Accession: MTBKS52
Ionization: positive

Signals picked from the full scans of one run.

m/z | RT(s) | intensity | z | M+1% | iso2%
158.968 | 84 | 1.9e1 | - | - | -
175.024 | 84 | 1.3e1 | - | - | -
127.033 | 84 | 6.1e0 | - | - | -
277.959 | 84 | 6.1e0 | - | - | -
191.024 | 84 | 1.6e1 | - | - | -
349.965 | 85 | 8.1e0 | - | - | -
147.080 | 85 | 7.1e0 | - | - | -
267.967 | 85 | 6.1e0 | - | - | -
107.073 | 85 | 5.3e0 | - | - | -
104.057 | 85 | 2.7e1 | - | - | -
113.972 | 85 | 2.4e1 | - | - | -
145.016 | 85 | 1.0e1 | - | - | -
143.964 | 85 | 9.2e0 | - | - | -
128.959 | 86 | 1.7e1 | - | - | -
273.953 | 86 | 1.5e1 | - | - | -
102.059 | 86 | 4.8e0 | - | - | -
170.022 | 87 | 6.1e0 | - | - | -
116.070 | 87 | 6.1e0 | - | - | -
308.090 | 88 | 2.5e1 | - | - | -
148.064 | 88 | 1.5e1 | - | - | -
261.066 | 88 | 1.2e1 | - | - | -
187.023 | 88 | 2.5e1 | - | - | -
443.987 | 88 | 1.4e1 | - | - | -
447.990 | 88 | 1.0e1 | - | - | -
345.955 | 88 | 4.7e0 | - | - | -
126.038 | 89 | 7.1e0 | - | - | -
232.980 | 89 | 5.1e0 | - | - | -
487.026 | 89 | 4.5e0 | - | - | -
568.129 | 89 | 2.3e1 | - | - | -
171.031 | 89 | 6.1e0 | - | - | -
458.986 | 89 | 5.1e0 | - | - | -
338.091 | 90 | 4.1e1 | - | - | -
409.028 | 90 | 3.7e1 | - | - | -
392.000 | 90 | 2.9e1 | - | - | -
431.946 | 90 | 1.2e1 | - | - | -
643.168 | 90 | 1.9e1 | - | - | -
202.965 | 91 | 6.9e0 | - | - | -
263.960 | 91 | 2.5e1 | - | - | -
256.128 | 91 | 1.1e1 | - | - | -
115.042 | 91 | 9.1e0 | - | - | -
186.958 | 92 | 8.1e0 | - | - | -
105.114 | 92 | 4.6e0 | - | - | -
102.023 | 92 | 4.1e0 | - | - | -
185.956 | 93 | 1.0e1 | - | - | -
107.952 | 93 | 4.1e0 | - | - | -
212.949 | 93 | 3.0e0 | - | - | -
128.958 | 94 | 1.5e1 | - | - | -
185.002 | 94 | 1.4e1 | - | - | -
112.959 | 94 | 7.1e0 | - | - | -
158.965 | 95 | 2.4e1 | - | - | -
130.968 | 95 | 2.0e1 | - | - | -
143.968 | 95 | 1.4e1 | - | - | -
117.940 | 95 | 7.8e0 | - | - | -
193.931 | 95 | 6.1e0 | - | - | -
128.040 | 95 | 4.1e0 | - | - | -
130.053 | 95 | 4.3e1 | - | - | -
113.969 | 95 | 3.2e1 | - | - | -
229.976 | 95 | 1.0e1 | - | - | -
130.051 | 96 | 3.5e1 | - | - | -
135.952 | 96 | 6.1e0 | - | - | -
104.111 | 97 | 8.7e0 | - | - | -
271.030 | 97 | 5.1e0 | - | - | -
120.068 | 97 | 4.1e0 | - | - | -
170.088 | 97 | 2.2e1 | - | - | -
228.972 | 98 | 3.0e1 | - | - | -
121.071 | 99 | 1.7e1 | - | - | -
186.959 | 100 | 1.2e1 | - | - | -
107.078 | 100 | 4.1e0 | - | - | -
514.127 | 101 | 1.3e1 | - | - | -
127.038 | 101 | 1.1e1 | - | - | -
124.054 | 102 | 2.3e1 | - | - | -
145.933 | 102 | 1.4e1 | - | - | -
158.009 | 104 | 4.5e0 | - | - | -
322.591 | 105 | 2.4e1 | - | - | -
514.129 | 106 | 1.8e1 | - | - | -
158.969 | 107 | 2.7e1 | - | - | -
143.960 | 107 | 1.6e1 | - | - | -
185.988 | 107 | 8.5e0 | - | - | -
128.954 | 108 | 1.8e1 | - | - | -
117.937 | 108 | 1.1e1 | - | - | -
643.172 | 109 | 4.3e1 | - | - | -
514.126 | 109 | 3.4e1 | - | - | -
130.052 | 109 | 3.0e1 | 1 | 14 | -
538.131 | 109 | 1.8e1 | - | - | -
313.575 | 109 | 9.1e0 | - | - | -
323.088 | 109 | 2.9e1 | - | - | -
281.063 | 109 | 7.1e0 | - | - | -
333.144 | 110 | 2.3e1 | - | - | -
153.080 | 110 | 6.1e0 | - | - | -
130.970 | 110 | 2.3e1 | - | - | -
343.997 | 111 | 2.4e1 | - | - | -
111.023 | 111 | 7.0e0 | - | - | -
229.160 | 112 | 4.2e1 | - | - | -
241.161 | 112 | 2.3e1 | - | - | -
128.961 | 112 | 1.5e1 | - | - | -
119.054 | 113 | 3.9e1 | - | - | -
269.562 | 113 | 1.2e1 | - | - | -
145.968 | 113 | 1.1e1 | - | - | -
115.967 | 113 | 8.1e0 | - | - | -
213.984 | 113 | 3.2e1 | - | - | -
152.057 | 113 | 2.4e1 | - | - | -
667.085 | 113 | 2.1e1 | - | - | -
360.999 | 113 | 1.2e1 | - | - | -
610.206 | 113 | 1.1e1 | - | - | -
183.992 | 113 | 4.1e0 | - | - | -
215.016 | 113 | 4.1e0 | - | - | -
298.574 | 114 | 2.5e1 | - | - | -
308.592 | 114 | 1.6e1 | - | - | -
111.030 | 114 | 8.5e0 | - | - | -
276.069 | 114 | 8.1e0 | - | - | -
322.088 | 114 | 1.3e1 | - | - | -
217.955 | 115 | 1.9e1 | - | - | -
128.961 | 116 | 1.3e1 | - | - | -
158.965 | 117 | 3.1e1 | - | - | -
148.061 | 117 | 4.1e0 | - | - | -
203.039 | 118 | 4.1e0 | - | - | -
133.110 | 118 | 4.1e1 | - | - | -
121.069 | 119 | 1.5e1 | - | - | -
128.955 | 119 | 2.4e1 | - | - | -
155.008 | 120 | 1.7e1 | - | - | -
143.967 | 121 | 9.1e0 | - | - | -
102.097 | 122 | 1.7e1 | - | - | -
516.230 | 122 | 5.1e0 | - | - | -
249.035 | 122 | 5.1e0 | - | - | -
153.071 | 123 | 6.1e0 | - | - | -
139.023 | 124 | 8.1e0 | - | - | -
155.004 | 126 | 2.0e1 | - | - | -
114.978 | 126 | 8.1e0 | - | - | -
142.961 | 126 | 7.2e0 | - | - | -
117.941 | 126 | 6.1e0 | - | - | -
221.090 | 126 | 1.0e1 | - | - | -
112.020 | 126 | 4.1e0 | - | - | -
128.952 | 127 | 2.6e1 | - | - | -
145.933 | 128 | 1.0e1 | - | - | -
128.955 | 130 | 2.6e1 | - | - | -
185.957 | 130 | 7.4e0 | - | - | -
201.005 | 130 | 6.1e0 | - | - | -
136.063 | 130 | 5.1e0 | - | - | -
145.940 | 132 | 1.1e1 | - | - | -
259.073 | 133 | 6.1e0 | - | - | -
128.958 | 133 | 3.2e1 | - | - | -
169.987 | 133 | 6.1e0 | - | - | -
171.159 | 133 | 4.1e0 | - | - | -
117.943 | 134 | 6.5e0 | - | - | -
158.006 | 135 | 9.1e0 | - | - | -
186.965 | 136 | 1.8e1 | - | - | -
296.126 | 136 | 1.2e1 | - | - | -
111.024 | 137 | 1.6e1 | - | - | -
201.014 | 137 | 1.0e1 | - | - | -
140.048 | 138 | 8.2e0 | - | - | -
539.137 | 139 | 1.6e1 | - | - | -
100.510 | 139 | 7.1e0 | - | - | -
356.018 | 139 | 1.3e1 | - | - | -
120.084 | 139 | 4.1e0 | - | - | -
155.008 | 140 | 2.8e1 | - | - | -
128.955 | 140 | 2.6e1 | 1 | 8 | -
130.970 | 141 | 2.8e1 | - | - | -
236.947 | 141 | 4.1e0 | - | - | -
128.036 | 141 | 4.1e0 | - | - | -
348.180 | 142 | 4.1e0 | - | - | -
102.033 | 142 | 3.0e0 | - | - | -
112.020 | 142 | 4.1e0 | - | - | -
139.032 | 143 | 9.1e0 | - | - | -
157.027 | 143 | 8.1e0 | - | - | -
130.974 | 143 | 2.7e1 | - | - | -
102.092 | 143 | 2.6e1 | - | - | -
117.939 | 143 | 7.1e0 | - | - | -
263.064 | 143 | 4.0e0 | - | - | -
307.086 | 144 | 5.1e0 | - | - | -
102.128 | 144 | 4.1e0 | - | - | -
271.079 | 144 | 2.0e1 | - | - | -
145.939 | 144 | 1.5e1 | - | - | -
115.964 | 145 | 8.6e0 | - | - | -
158.012 | 145 | 1.0e1 | - | - | -
111.021 | 146 | 1.2e1 | - | - | -
143.962 | 146 | 9.1e0 | - | - | -
187.968 | 146 | 4.1e0 | - | - | -
155.012 | 147 | 1.6e1 | - | - | -
121.086 | 147 | 4.1e0 | - | - | -
151.954 | 147 | 4.1e0 | - | - | -
171.158 | 148 | 4.1e0 | - | - | -
208.957 | 149 | 3.0e0 | - | - | -
103.058 | 153 | 2.8e1 | - | - | -
338.101 | 154 | 1.5e1 | - | - | -
201.019 | 154 | 7.7e0 | - | - | -
120.765 | 154 | 4.1e0 | - | - | -
111.024 | 155 | 1.4e1 | - | - | -
110.020 | 155 | 7.1e0 | - | - | -
115.963 | 155 | 5.1e0 | - | - | -
155.002 | 156 | 1.9e1 | - | - | -
311.124 | 156 | 1.7e1 | - | - | -
368.100 | 157 | 3.8e1 | - | - | -
452.180 | 157 | 1.0e1 | - | - | -
434.155 | 157 | 3.0e1 | - | - | -
221.073 | 158 | 6.1e0 | - | - | -
404.152 | 158 | 2.8e1 | - | - | -
155.041 | 159 | 1.9e1 | - | - | -
138.989 | 159 | 6.1e0 | - | - | -
117.937 | 159 | 6.1e0 | - | - | -
111.983 | 159 | 5.1e0 | - | - | -
261.044 | 160 | 1.4e1 | - | - | -
382.164 | 160 | 1.1e1 | - | - | -
142.967 | 160 | 8.1e0 | - | - | -
107.071 | 160 | 6.1e0 | - | - | -
391.213 | 160 | 3.1e0 | - | - | -
281.150 | 161 | 3.5e1 | - | - | -
158.005 | 161 | 1.1e1 | - | - | -
182.976 | 161 | 1.1e1 | - | - | -
449.226 | 162 | 4.3e0 | - | - | -
126.966 | 162 | 4.1e0 | - | - | -
102.095 | 163 | 2.3e1 | - | - | -
201.018 | 163 | 1.1e1 | - | - | -
422.168 | 163 | 2.4e1 | - | - | -
137.969 | 163 | 5.1e0 | - | - | -
193.933 | 163 | 4.1e0 | - | - | -
308.094 | 164 | 3.3e1 | - | - | -
143.963 | 164 | 9.1e0 | - | - | -
129.948 | 164 | 3.0e0 | - | - | -
290.180 | 164 | 1.1e1 | - | - | -
117.933 | 164 | 3.0e0 | - | - | -
236.952 | 165 | 4.1e0 | - | - | -
111.025 | 165 | 1.4e1 | - | - | -
107.076 | 165 | 6.1e0 | - | - | -
112.963 | 166 | 6.1e0 | - | - | -
110.021 | 167 | 7.1e0 | - | - | -
116.074 | 167 | 6.1e0 | - | - | -
260.167 | 167 | 1.8e1 | - | - | -
322.213 | 167 | 1.1e1 | - | - | -
143.126 | 167 | 5.1e0 | - | - | -
130.058 | 167 | 4.1e0 | - | - | -
139.967 | 168 | 8.1e0 | - | - | -
102.014 | 168 | 8.1e0 | - | - | -
149.954 | 168 | 8.1e0 | - | - | -
128.034 | 168 | 4.1e0 | - | - | -
236.945 | 169 | 5.1e0 | - | - | -
143.967 | 169 | 8.1e0 | - | - | -
233.157 | 172 | 3.5e1 | - | - | -
186.962 | 173 | 1.9e1 | - | - | -
115.969 | 173 | 6.1e0 | - | - | -
816.395 | 174 | 4.1e0 | - | - | -
128.955 | 175 | 3.2e1 | - | - | -
145.932 | 175 | 1.0e1 | - | - | -
107.076 | 175 | 6.1e0 | - | - | -
335.111 | 176 | 1.7e1 | - | - | -
111.991 | 176 | 6.2e0 | - | - | -
158.004 | 176 | 1.1e1 | - | - | -
110.021 | 176 | 8.1e0 | - | - | -
111.982 | 176 | 8.1e0 | - | - | -
112.018 | 176 | 6.1e0 | - | - | -
102.012 | 178 | 6.1e0 | - | - | -
111.023 | 178 | 1.7e1 | - | - | -
100.511 | 178 | 6.1e0 | - | - | -
473.239 | 179 | 6.1e0 | - | - | -
229.153 | 180 | 1.0e1 | - | - | -
142.970 | 180 | 6.6e0 | - | - | -
156.970 | 180 | 5.1e0 | - | - | -
186.957 | 180 | 1.9e1 | - | - | -
115.961 | 180 | 1.2e1 | - | - | -
320.191 | 181 | 7.1e0 | - | - | -
130.007 | 181 | 4.1e0 | - | - | -
102.092 | 182 | 2.6e1 | - | - | -
239.158 | 182 | 1.4e1 | - | - | -
107.072 | 182 | 7.5e0 | - | - | -
143.959 | 182 | 7.1e0 | - | - | -
111.021 | 184 | 1.9e1 | - | - | -
151.996 | 184 | 8.1e0 | - | - | -
197.997 | 185 | 1.2e1 | - | - | -
125.967 | 185 | 4.1e0 | - | - | -
158.004 | 186 | 1.8e1 | - | - | -
142.969 | 186 | 8.1e0 | - | - | -
151.040 | 186 | 5.1e0 | - | - | -
102.018 | 186 | 4.1e0 | - | - | -
143.960 | 189 | 5.1e0 | - | - | -
125.089 | 189 | 5.1e0 | - | - | -
100.507 | 189 | 7.1e0 | - | - | -
114.964 | 189 | 5.1e0 | - | - | -
155.004 | 190 | 3.0e1 | - | - | -
128.953 | 190 | 3.0e1 | - | - | -
110.025 | 190 | 1.1e1 | - | - | -
128.957 | 191 | 3.1e1 | - | - | -
112.962 | 191 | 1.0e1 | - | - | -
156.968 | 191 | 6.1e0 | - | - | -
130.017 | 191 | 4.1e0 | - | - | -
207.075 | 193 | 1.7e1 | - | - | -
140.992 | 193 | 5.1e0 | - | - | -
136.073 | 193 | 4.1e0 | - | - | -
140.048 | 193 | 9.1e0 | - | - | -
353.092 | 194 | 2.6e1 | - | - | -
186.959 | 194 | 1.4e1 | - | - | -
102.093 | 194 | 2.2e1 | - | - | -
295.173 | 194 | 1.4e1 | - | - | -
155.007 | 195 | 3.0e1 | - | - | -
201.010 | 195 | 1.4e1 | - | - | -
166.083 | 195 | 8.4e0 | - | - | -
599.166 | 195 | 1.0e1 | - | - | -
307.087 | 195 | 4.1e0 | - | - | -
149.957 | 196 | 7.1e0 | - | - | -
111.976 | 196 | 6.1e0 | - | - | -
182.975 | 196 | 1.4e1 | - | - | -
158.005 | 197 | 1.4e1 | - | - | -
114.975 | 198 | 9.5e0 | - | - | -
102.014 | 198 | 7.4e0 | - | - | -
112.969 | 199 | 7.1e0 | - | - | -
283.073 | 199 | 3.0e0 | - | - | -
156.002 | 199 | 5.1e0 | - | - | -
112.018 | 201 | 1.1e1 | - | - | -
145.955 | 201 | 5.1e0 | - | - | -
102.095 | 202 | 2.4e1 | - | - | -
117.960 | 203 | 4.1e0 | - | - | -
155.002 | 203 | 2.4e1 | - | - | -
107.072 | 203 | 5.1e0 | - | - | -
159.972 | 204 | 8.1e0 | - | - | -
389.240 | 204 | 5.1e0 | - | - | -
110.019 | 204 | 9.1e0 | - | - | -
142.972 | 205 | 9.7e0 | - | - | -
147.050 | 205 | 1.1e1 | - | - | -
100.511 | 206 | 8.1e0 | - | - | -
107.074 | 206 | 5.5e0 | - | - | -
128.954 | 207 | 2.8e1 | - | - | -
112.952 | 207 | 4.1e0 | - | - | -
102.093 | 209 | 2.1e1 | - | - | -
201.012 | 209 | 1.3e1 | - | - | -
112.962 | 209 | 7.1e0 | - | - | -
102.013 | 209 | 6.1e0 | - | - | -
111.981 | 210 | 1.4e1 | - | - | -
113.965 | 211 | 4.4e1 | - | - | -
185.986 | 211 | 1.3e1 | - | - | -
112.019 | 211 | 1.0e1 | - | - | -
130.009 | 211 | 5.1e0 | - | - | -
547.138 | 211 | 4.1e0 | - | - | -
157.999 | 211 | 1.0e1 | - | - | -
115.966 | 211 | 7.1e0 | - | - | -
130.971 | 212 | 3.4e1 | - | - | -
182.983 | 212 | 1.4e1 | - | - | -
259.112 | 212 | 1.0e1 | - | - | -
114.974 | 212 | 9.1e0 | - | - | -
155.005 | 212 | 2.4e1 | - | - | -
126.973 | 212 | 5.1e0 | - | - | -
156.972 | 213 | 5.1e0 | - | - | -
107.071 | 213 | 4.1e0 | - | - | -
474.251 | 213 | 4.1e0 | - | - | -
158.007 | 214 | 1.3e1 | - | - | -
115.973 | 214 | 9.3e0 | - | - | -
437.169 | 214 | 9.0e0 | - | - | -
458.125 | 214 | 4.1e0 | - | - | -
112.018 | 215 | 1.2e1 | - | - | -
608.108 | 216 | 3.8e1 | - | - | -
681.067 | 216 | 2.1e1 | - | - | -
128.957 | 216 | 2.7e1 | - | - | -
585.155 | 216 | 1.9e1 | - | - | -
586.945 | 216 | 6.4e0 | - | - | -
111.520 | 217 | 4.1e0 | - | - | -
632.075 | 217 | 4.1e0 | - | - | -
615.155 | 217 | 4.1e0 | - | - | -
436.183 | 217 | 4.4e1 | - | - | -
110.021 | 217 | 1.2e1 | - | - | -
130.157 | 218 | 1.9e1 | - | - | -
128.953 | 219 | 2.7e1 | - | - | -
442.129 | 220 | 6.1e0 | - | - | -
378.036 | 220 | 5.1e0 | - | - | -
115.968 | 221 | 1.0e1 | - | - | -
117.941 | 221 | 4.1e0 | - | - | -
147.045 | 222 | 1.2e1 | - | - | -
186.964 | 222 | 1.9e1 | - | - | -
139.964 | 222 | 7.1e0 | - | - | -
102.096 | 223 | 1.8e1 | - | - | -
112.015 | 225 | 1.0e1 | - | - | -
115.966 | 225 | 6.6e0 | - | - | -
169.970 | 226 | 7.8e0 | - | - | -
137.971 | 226 | 5.6e0 | - | - | -
130.970 | 227 | 3.2e1 | - | - | -
111.024 | 227 | 2.4e1 | - | - | -
318.036 | 228 | 2.2e1 | - | - | -
635.554 | 228 | 8.1e0 | - | - | -
608.110 | 228 | 4.3e1 | - | - | -
1162.295 | 228 | 3.5e1 | - | - | -
680.057 | 229 | 4.2e1 | - | - | -
582.886 | 229 | 2.4e1 | - | - | -
310.049 | 229 | 7.1e0 | - | - | -
139.967 | 229 | 6.1e0 | - | - | -
102.039 | 229 | 4.1e0 | - | - | -
158.004 | 229 | 1.4e1 | - | - | -
634.569 | 229 | 9.1e0 | - | - | -
727.202 | 230 | 4.4e1 | - | - | -
1215.217 | 231 | 3.5e1 | - | - | -
636.065 | 231 | 1.3e1 | - | - | -
110.018 | 231 | 7.1e0 | - | - | -
619.096 | 232 | 2.3e1 | - | - | -
604.114 | 232 | 1.3e1 | - | - | -
1183.236 | 232 | 2.1e1 | - | - | -
111.020 | 232 | 1.9e1 | - | - | -
916.634 | 232 | 7.1e0 | - | - | -
113.966 | 233 | 3.7e1 | - | - | -
620.093 | 233 | 9.5e0 | - | - | -
969.637 | 235 | 1.3e1 | - | - | -
1229.243 | 235 | 7.1e0 | - | - | -
667.085 | 236 | 2.9e1 | - | - | -
545.049 | 236 | 2.8e1 | - | - | -
666.090 | 236 | 2.8e1 | - | - | -
1276.253 | 236 | 2.1e1 | - | - | -
